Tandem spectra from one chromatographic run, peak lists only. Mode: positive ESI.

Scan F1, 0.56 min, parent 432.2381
peak_list <- data.frame(mz = c(140.037, 142.051, 153.023, 158.048, 160.064, 170.049, 171.033, 188.060, 189.041, 190.000, 206.069, 207.057, 224.081, 284.116, 301.110, 301.142, 302.126, 319.155, 320.156, 337.164, 338.166),
  intensity = c(4, 5, 4, 4, 5, 9, 5, 17, 7, 4, 29, 7, 32, 3, 4, 24, 5, 100, 13, 38, 9))

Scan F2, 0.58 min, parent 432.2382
peak_list <- data.frame(mz = c(86.096, 142.054, 153.025, 160.063, 170.050, 171.033, 188.059, 189.042, 206.070, 207.056, 224.081, 301.144, 302.128, 319.154, 320.155, 337.164, 338.164),
  intensity = c(3, 6, 4, 5, 7, 6, 19, 5, 24, 7, 31, 24, 8, 100, 12, 32, 3))

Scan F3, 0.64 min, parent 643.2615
peak_list <- data.frame(mz = c(201.009, 219.015, 230.069, 243.018, 248.081, 260.083, 261.027, 262.028, 266.092, 273.027, 279.039, 280.040, 290.092, 291.037, 320.105, 321.050, 322.051, 333.047, 350.114, 351.059, 365.105, 381.071, 384.064, 399.078, 512.166, 513.168, 514.105, 514.173),
  intensity = c(4, 5, 7, 7, 22, 4, 44, 5, 9, 4, 33, 3, 10, 13, 10, 21, 4, 4, 9, 6, 8, 3, 3, 5, 100, 19, 4, 4))

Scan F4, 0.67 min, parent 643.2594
peak_list <- data.frame(mz = c(132.101, 189.005, 201.008, 219.019, 230.071, 243.021, 248.082, 261.029, 262.032, 266.091, 273.028, 278.090, 279.040, 280.041, 290.091, 291.039, 320.102, 321.049, 322.055, 332.103, 350.115, 351.062, 365.102, 399.083, 402.068, 512.165, 513.170, 514.165),
  intensity = c(5, 4, 4, 3, 9, 3, 18, 56, 4, 12, 6, 3, 32, 3, 18, 14, 10, 21, 4, 4, 9, 3, 8, 4, 3, 100, 20, 4))

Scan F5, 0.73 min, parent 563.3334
peak_list <- data.frame(mz = c(132.103, 206.070, 224.080, 301.144, 302.147, 319.155, 320.158, 337.165, 338.166, 432.239, 488.199),
  intensity = c(5, 4, 4, 19, 4, 100, 12, 33, 5, 13, 3))

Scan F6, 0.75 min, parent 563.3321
peak_list <- data.frame(mz = c(132.102, 188.059, 224.081, 301.143, 319.155, 320.157, 337.165, 338.168, 432.237, 433.246),
  intensity = c(4, 4, 4, 27, 100, 14, 30, 5, 13, 5))

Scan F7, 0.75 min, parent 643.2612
peak_list <- data.frame(mz = c(154.082, 176.065, 201.011, 219.018, 230.071, 242.075, 248.080, 261.028, 262.034, 266.094, 278.090, 279.040, 290.093, 291.039, 291.096, 320.102, 321.050, 322.056, 332.100, 338.136, 350.117, 365.106, 379.123, 381.072, 384.058, 512.166, 513.167, 514.173),
  intensity = c(7, 9, 6, 6, 11, 5, 23, 47, 7, 6, 6, 42, 11, 12, 6, 9, 32, 6, 7, 5, 12, 12, 7, 5, 5, 100, 18, 5))

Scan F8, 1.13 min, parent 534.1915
peak_list <- data.frame(mz = c(120.082, 166.087, 176.040, 178.054, 188.069, 196.065, 204.033, 222.044, 223.048, 240.055, 241.058, 351.103, 369.112, 370.115, 387.123, 388.126, 391.094),
  intensity = c(5, 6, 4, 11, 7, 6, 26, 54, 6, 61, 5, 5, 100, 20, 26, 6, 13))

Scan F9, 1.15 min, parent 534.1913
peak_list <- data.frame(mz = c(120.081, 160.044, 166.087, 178.054, 188.067, 196.065, 204.033, 222.044, 223.048, 240.055, 241.057, 351.102, 369.113, 370.115, 387.122, 388.127, 391.093),
  intensity = c(5, 3, 5, 11, 8, 7, 31, 65, 6, 59, 5, 7, 100, 22, 26, 6, 16))

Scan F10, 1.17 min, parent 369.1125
peak_list <- data.frame(mz = c(120.081, 121.083, 147.011, 160.044, 165.022, 166.086, 176.039, 178.054, 183.033, 186.023, 192.032, 194.051, 196.065, 197.069, 201.042, 204.033, 205.038, 208.028, 210.045, 222.044, 223.047, 226.041, 240.055, 369.113),
  intensity = c(70, 5, 19, 19, 10, 27, 18, 79, 6, 10, 6, 7, 35, 9, 7, 61, 5, 6, 5, 100, 12, 7, 91, 18))

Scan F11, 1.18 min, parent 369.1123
peak_list <- data.frame(mz = c(120.081, 147.010, 159.012, 160.044, 165.025, 166.087, 176.040, 178.054, 179.056, 183.030, 192.033, 194.048, 195.031, 196.064, 201.043, 204.032, 210.045, 222.045, 223.049, 240.055, 241.053, 369.114),
  intensity = c(31, 9, 4, 21, 7, 27, 17, 60, 5, 5, 4, 10, 4, 35, 7, 52, 5, 100, 10, 60, 6, 11))

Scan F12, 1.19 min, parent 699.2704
peak_list <- data.frame(mz = c(120.080, 166.087, 167.090, 188.069, 222.044, 240.054, 365.108, 369.112, 370.114, 387.123, 388.124, 391.095, 572.138, 573.141, 574.144, 590.148),
  intensity = c(11, 46, 5, 18, 8, 9, 3, 100, 20, 26, 5, 19, 40, 14, 4, 6))

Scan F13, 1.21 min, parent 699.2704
peak_list <- data.frame(mz = c(120.081, 166.086, 167.089, 188.068, 204.033, 222.043, 240.054, 369.112, 370.117, 371.116, 387.123, 388.126, 391.095, 392.101, 572.139, 573.142, 574.140, 590.151),
  intensity = c(19, 52, 5, 22, 5, 10, 12, 100, 21, 3, 27, 7, 24, 4, 40, 13, 3, 5))

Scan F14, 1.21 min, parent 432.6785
peak_list <- data.frame(mz = c(120.081, 121.086, 131.048, 147.012, 149.061, 160.044, 166.086, 167.089, 176.015, 176.038, 178.054, 186.023, 194.048, 196.062, 204.034, 205.038, 222.046, 223.046, 238.017, 240.054, 241.057, 339.079, 351.104, 369.114, 370.116, 385.083, 387.125, 388.119),
  intensity = c(100, 12, 4, 6, 6, 5, 76, 5, 15, 7, 21, 5, 5, 15, 31, 7, 45, 8, 11, 53, 5, 7, 5, 74, 20, 6, 14, 7))

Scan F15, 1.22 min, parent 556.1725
peak_list <- data.frame(mz = c(120.080, 166.085, 188.066, 210.051, 228.006, 244.025, 246.021, 300.038, 388.086, 389.090, 391.094, 392.097, 409.104),
  intensity = c(19, 18, 19, 13, 8, 7, 10, 6, 5, 5, 100, 16, 12))

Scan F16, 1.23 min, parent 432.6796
peak_list <- data.frame(mz = c(103.054, 120.081, 121.085, 131.046, 147.013, 149.059, 160.037, 165.019, 166.087, 167.091, 175.006, 176.016, 176.037, 178.054, 196.065, 204.035, 222.045, 223.046, 238.015, 240.055, 241.059, 339.077, 369.114, 370.118, 373.104, 385.086, 387.121),
  intensity = c(7, 100, 6, 9, 4, 4, 5, 4, 80, 11, 5, 15, 7, 23, 17, 26, 56, 8, 6, 46, 8, 4, 53, 18, 5, 4, 12))

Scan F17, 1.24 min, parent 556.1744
peak_list <- data.frame(mz = c(120.082, 166.086, 188.070, 210.051, 244.024, 246.019, 300.036, 303.087, 388.088, 391.095, 392.095, 409.103),
  intensity = c(11, 16, 9, 12, 8, 5, 6, 8, 13, 100, 25, 17))

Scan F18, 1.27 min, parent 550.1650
peak_list <- data.frame(mz = c(120.082, 149.004, 166.088, 175.004, 176.015, 177.021, 188.068, 192.013, 194.026, 210.051, 211.054, 220.004, 222.023, 223.022, 238.016, 239.023, 294.023, 321.071, 323.084, 339.078, 340.083, 367.075, 383.093, 385.085, 386.085, 387.087, 388.089, 391.087),
  intensity = c(24, 6, 10, 5, 18, 5, 23, 9, 5, 42, 5, 7, 25, 8, 33, 8, 5, 5, 6, 24, 11, 31, 6, 100, 17, 5, 8, 8))

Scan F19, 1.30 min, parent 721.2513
peak_list <- data.frame(mz = c(120.082, 166.088, 188.068, 189.070, 210.049, 388.085, 389.084, 391.094, 392.096, 409.104, 572.136, 578.150, 594.126, 595.127),
  intensity = c(5, 7, 100, 11, 16, 33, 4, 49, 14, 7, 6, 11, 7, 3))

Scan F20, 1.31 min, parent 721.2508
peak_list <- data.frame(mz = c(166.087, 188.068, 189.073, 210.050, 365.104, 388.087, 389.098, 390.080, 391.093, 392.100, 396.076, 405.076, 409.105, 466.031, 572.137, 578.159, 579.149, 594.129),
  intensity = c(14, 100, 12, 18, 6, 31, 4, 4, 66, 9, 5, 5, 5, 6, 6, 6, 4, 4))

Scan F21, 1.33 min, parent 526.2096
peak_list <- data.frame(mz = c(120.081, 166.085, 167.092, 188.069, 189.074, 204.034, 205.038, 222.043, 223.046, 240.055, 241.056, 369.062, 369.113, 370.115, 371.111, 387.122, 388.128, 391.095, 392.094, 409.107),
  intensity = c(17, 31, 4, 76, 10, 15, 4, 30, 6, 26, 6, 4, 100, 32, 4, 24, 6, 39, 8, 4))

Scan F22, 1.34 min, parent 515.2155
peak_list <- data.frame(mz = c(120.081, 121.084, 149.059, 166.086, 167.089, 178.055, 204.033, 222.044, 240.054, 351.103, 369.112, 370.114, 371.113, 387.122, 388.129),
  intensity = c(57, 5, 4, 98, 9, 3, 17, 28, 27, 5, 100, 18, 5, 28, 5))

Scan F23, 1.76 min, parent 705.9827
peak_list <- data.frame(mz = c(582.017, 602.020, 622.030, 644.010, 645.019, 646.020, 685.975, 705.981),
  intensity = c(4, 17, 4, 100, 20, 5, 6, 37))

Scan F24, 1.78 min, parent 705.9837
peak_list <- data.frame(mz = c(210.054, 582.016, 602.023, 622.030, 644.013, 645.017, 685.983, 705.983),
  intensity = c(7, 6, 12, 6, 100, 19, 7, 45))

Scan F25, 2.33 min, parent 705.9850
peak_list <- data.frame(mz = c(602.020, 603.033, 622.031, 643.931, 644.009, 645.014, 685.980, 705.983),
  intensity = c(15, 4, 4, 3, 100, 15, 6, 38))

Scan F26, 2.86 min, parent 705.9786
peak_list <- data.frame(mz = c(582.018, 602.024, 644.013, 645.019, 646.007, 685.968, 705.984),
  intensity = c(4, 18, 100, 11, 3, 7, 36))

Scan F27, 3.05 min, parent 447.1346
peak_list <- data.frame(mz = c(144.085, 146.060, 156.015, 174.023, 188.039, 188.071, 192.035, 199.055, 205.097, 215.050, 217.064, 233.061, 235.074, 243.045, 244.049, 261.055, 262.058, 279.063, 280.070, 316.059, 392.048, 402.115),
  intensity = c(4, 5, 4, 8, 4, 22, 4, 6, 6, 9, 10, 5, 9, 34, 8, 100, 5, 51, 6, 4, 4, 6))

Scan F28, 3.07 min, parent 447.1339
peak_list <- data.frame(mz = c(132.082, 146.060, 174.021, 188.041, 188.070, 189.075, 192.034, 199.052, 200.046, 210.044, 215.051, 217.067, 233.065, 235.075, 236.080, 242.102, 243.044, 244.043, 261.055, 262.055, 279.066, 280.069, 374.043, 392.044, 402.111, 430.109, 447.130),
  intensity = c(5, 9, 8, 5, 22, 6, 9, 6, 5, 5, 8, 12, 5, 12, 4, 4, 46, 5, 100, 13, 57, 12, 3, 7, 5, 5, 6))

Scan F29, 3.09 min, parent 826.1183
peak_list <- data.frame(mz = c(188.071, 189.074, 205.098, 622.029, 623.033),
  intensity = c(28, 4, 16, 100, 15))

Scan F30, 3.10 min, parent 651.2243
peak_list <- data.frame(mz = c(146.059, 166.084, 188.071, 205.100, 206.103, 227.082, 243.046, 244.047, 261.054, 262.056, 279.065, 292.117, 310.125, 316.063, 334.073, 402.113, 430.107, 431.114, 447.134, 448.133, 449.149, 466.109, 469.110, 472.182),
  intensity = c(7, 6, 66, 21, 7, 6, 21, 7, 70, 10, 40, 6, 20, 16, 6, 9, 18, 8, 100, 28, 6, 15, 11, 6))

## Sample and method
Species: Mus musculus
Instrument: maXis
Preparation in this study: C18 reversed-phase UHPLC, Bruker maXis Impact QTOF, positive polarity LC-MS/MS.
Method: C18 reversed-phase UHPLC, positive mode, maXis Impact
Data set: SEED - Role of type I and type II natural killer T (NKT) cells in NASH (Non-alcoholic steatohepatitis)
